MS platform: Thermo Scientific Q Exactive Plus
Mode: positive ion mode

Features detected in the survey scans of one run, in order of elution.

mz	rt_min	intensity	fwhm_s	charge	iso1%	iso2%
434.256	9.44	8.6e5	4	1	25	-
448.608	9.45	3.3e6	5	3	64	-
516.811	9.45	2.9e6	6	2	44	-
437.257	9.45	2.3e6	5	3	64	-
508.298	9.45	1.2e6	6	2	64	-
655.381	9.45	1.1e6	5	2	69	-
300.217	9.45	1.1e6	4	1	15	-
136.022	9.45	7.0e5	102	-	-	-
672.408	9.46	5.0e6	6	2	68	-
442.933	9.46	3.7e6	4	3	56	-
663.895	9.46	2.2e6	5	2	66	-
510.301	9.46	1.5e6	6	2	56	-
444.268	9.46	1.2e6	7	3	72	-
285.076	9.46	1.1e6	6	1	28	-
310.201	9.46	8.9e5	4	1	17	-
513.657	9.46	7.0e5	7	3	70	-
648.871	9.46	6.4e5	6	2	56	-
540.347	9.46	6.0e5	4	2	48	-
657.384	9.48	1.9e6	7	2	61	-
451.604	9.48	1.4e6	4	-	-	-
445.929	9.48	1.0e6	4	3	46	-
679.397	9.49	1.4e6	8	2	62	-
613.299	9.49	9.4e5	5	1	44	-
343.166	9.49	7.8e5	4	1	22	-
700.931	9.52	2.5e6	4	2	76	-
692.418	9.52	1.7e6	4	2	62	-
488.320	9.52	8.7e5	3	3	84	-
480.626	9.52	7.8e5	3	-	-	-
694.421	9.53	3.4e6	7	2	72	-
685.908	9.53	1.3e6	6	2	68	-
677.394	9.53	7.3e5	6	2	82	-
463.284	9.54	3.4e6	6	3	66	-
457.608	9.54	3.4e6	5	3	70	-
451.933	9.54	2.8e6	5	3	60	-
458.943	9.54	1.5e6	8	3	74	-
638.301	9.54	1.3e6	10	1	32	11
651.322	9.54	1.2e6	5	1	34	-
447.593	9.54	6.0e5	6	3	57	-
453.268	9.54	5.9e5	6	3	51	-
547.337	9.56	4.5e6	4	2	53	-
